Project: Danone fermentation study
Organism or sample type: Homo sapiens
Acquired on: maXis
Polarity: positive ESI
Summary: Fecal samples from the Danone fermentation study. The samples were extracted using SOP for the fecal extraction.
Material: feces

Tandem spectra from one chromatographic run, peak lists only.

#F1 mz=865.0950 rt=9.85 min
strong (>30%): 865.1069
medium (5-30%): 99.0795 117.0906 235.1612 255.2268 298.8892 786.0292 860.9023 861.2575 861.5645 862.1198 862.6420 863.1285 863.5494

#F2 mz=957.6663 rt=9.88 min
strong (>30%): 87.0439 505.3367 621.4154 679.4637 737.4985 795.5454 957.6692
medium (5-30%): 117.0917 389.2484 447.2910 680.4639 853.5827 936.6288 937.1418

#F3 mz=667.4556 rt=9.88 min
strong (>30%): 667.4528
medium (5-30%): 87.0459 117.0915 215.1502 233.1746 247.8324 302.2133 337.1003 365.1371 496.8359 525.3544 664.4548 665.4857 665.5630

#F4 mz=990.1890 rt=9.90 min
strong (>30%): 987.2117 988.6761 990.1882
medium (5-30%): 175.1305 447.2915 619.3922 679.4479 959.6119 960.6640 961.1619 986.2089 986.6920 987.7130 988.2131

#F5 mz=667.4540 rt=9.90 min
strong (>30%): 667.4538
medium (5-30%): 117.0904 215.1451 233.1743 244.1681 286.8622 325.1920 664.4620 665.5574
weak (<5%): 247.8298 365.1417 563.3771 665.4689 665.8081

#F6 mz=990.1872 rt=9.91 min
strong (>30%): 988.6832 990.1847
medium (5-30%): 987.2009 987.7089 988.2047
weak (<5%): 186.1217 371.2366 679.4506 737.4998 853.5825 960.6644 961.1502 986.2047 986.7103

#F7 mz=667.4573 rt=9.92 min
strong (>30%): 667.4553
medium (5-30%): 117.0911 665.5601 665.8040
weak (<5%): 81.0319 87.0437 186.1272 215.1439 233.1721 244.1653 247.8284 365.1297 505.3263 665.4678

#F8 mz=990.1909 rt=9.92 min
strong (>30%): 988.6793 990.1877
medium (5-30%): 987.2073 987.7091 988.2004
weak (<5%): 157.1224 389.2494 679.4589 795.5563 911.6191 960.6677 961.1701 986.6906 988.5848

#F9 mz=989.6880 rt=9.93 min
strong (>30%): 989.6884
medium (5-30%): 987.2104 987.7126
weak (<5%): 99.0815 273.1868 679.4694 737.5009 795.5496 796.5468 911.6262 986.1860 986.2266 986.7053 988.1495

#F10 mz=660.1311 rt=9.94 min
strong (>30%): 117.0908 657.4423 657.7745 658.1114
medium (5-30%): 81.0322 101.0958 175.1327 186.1239 233.1745 447.2914 563.3769 657.5029 658.4323 658.5054

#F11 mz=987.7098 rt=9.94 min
strong (>30%): 737.5035 985.7352 987.7172
medium (5-30%): 117.0937 175.1335 563.3784 621.4155 679.4568 795.5499 796.5387 853.5798 984.7301 985.2203 986.1853

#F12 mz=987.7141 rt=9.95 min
strong (>30%): 987.7108
medium (5-30%): 117.0902 157.1215 244.1660 679.4548 737.4998 738.5062 795.5497 853.5945 911.6249 984.7379 985.2345 985.7413 986.1945

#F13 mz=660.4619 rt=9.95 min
strong (>30%): 117.0909 186.1229 244.1631 267.1794 345.2352 380.2516 438.2905 657.4447 657.7726 658.1003 658.4359
medium (5-30%): 175.1341 247.8307 563.3748

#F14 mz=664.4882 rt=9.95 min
strong (>30%): 81.0321 101.0972 117.0906 157.1218 175.1303 186.1225 233.1748 267.1773 389.2491 409.2653 438.2882 447.2932 525.3445 621.4186

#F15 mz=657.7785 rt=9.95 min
strong (>30%): 81.0293 99.0793 117.0892 157.1245 175.1317 233.1750 244.1660 247.8275 409.2693 438.2972 467.3056 655.5247 657.7726
medium (5-30%): 186.1254

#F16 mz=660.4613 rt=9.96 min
strong (>30%): 99.0796 117.0899 186.1236 233.1719 247.8330 267.1751 273.1865 305.8708 409.2660 438.2874 505.3358 657.4412 657.7723 658.1107

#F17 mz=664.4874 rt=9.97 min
strong (>30%): 99.0807 117.0894 175.1323 186.1235 267.1793 305.8727 325.2193 409.2690 447.2872 467.3090 505.3430 554.3738 621.4207 661.4515

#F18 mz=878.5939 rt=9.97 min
strong (>30%): 876.6291 878.5970
medium (5-30%): 99.0817 117.0916 293.2040 835.5813 855.5846 856.0983 874.5975 874.6885 875.6513 875.9409 876.1115 876.5219

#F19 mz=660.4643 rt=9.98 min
strong (>30%): 81.0317 117.0923 233.1750 389.2552 409.2658 447.2894 621.4158 657.4371 657.7761 658.1075
medium (5-30%): 175.1324 496.3316 505.3369 658.4409

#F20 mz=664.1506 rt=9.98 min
strong (>30%): 99.0799 117.0909 175.1329 186.1242 215.1435 248.1641 267.1763 286.8584 305.8732 389.2513 447.2910 505.3318 563.3752 621.4167

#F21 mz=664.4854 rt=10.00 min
strong (>30%): 81.0320 99.0811 117.0904 175.1311 244.1642 267.1765 302.2093 305.8728 389.2507 447.2943 496.3320 505.3371 563.3744 621.4182

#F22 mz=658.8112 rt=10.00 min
strong (>30%): 81.0328 99.0797 117.0910 175.1324 186.1252 228.8184 247.8288 305.8731 380.2464 389.2503 409.2681 438.7913 447.2932 505.3342

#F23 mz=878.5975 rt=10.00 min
strong (>30%): 878.5994
medium (5-30%): 101.0961 157.1218 215.1677 855.6134 856.1145 874.1005 874.6042 875.5994 875.6734 876.1215 876.6168 876.7401
weak (<5%): 99.0799

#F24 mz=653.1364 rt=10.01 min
strong (>30%): 337.1050
medium (5-30%): 175.1331 338.1094
weak (<5%): 108.0870 117.0923 195.8043 244.1676 339.1122

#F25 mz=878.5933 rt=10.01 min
strong (>30%): 878.5960
medium (5-30%): 157.1223 264.1849 783.8797 855.6022 856.1132 856.5864 874.0809 874.6102 875.1075 875.6115 876.1278 876.6077 876.6719

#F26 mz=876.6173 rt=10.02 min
strong (>30%): 872.5872 873.0863 873.6075 874.1138 874.6052 876.6272
medium (5-30%): 99.0786 117.0936 157.1231 525.3434 855.5897 856.1141 874.6534 875.1152

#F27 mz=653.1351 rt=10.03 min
strong (>30%): 337.1060
medium (5-30%): 108.0871 115.0752 117.0906 175.1329 338.1092 339.1123 447.2981
weak (<5%): 157.1226 166.1281 233.1767 389.2476 651.4338 651.5612

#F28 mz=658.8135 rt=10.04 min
strong (>30%): 99.0794 117.0905 157.1193 186.1237 247.8313 248.1653 267.1772 380.2485 409.2681 438.2885 447.2979 496.8348 505.3307 554.3755

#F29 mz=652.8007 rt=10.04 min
strong (>30%): 337.1038 338.1092
medium (5-30%): 108.0873 117.0907 175.1319
weak (<5%): 99.0791 137.1059 195.8047 233.1777 339.1124 447.2915 563.3814 649.1093

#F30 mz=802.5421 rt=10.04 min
strong (>30%): 799.6171 802.5416
medium (5-30%): 115.0742 175.1329 229.1461 305.8746 621.4291 783.5383 783.8793 784.2165 799.5520 800.5125 800.5764 800.8924
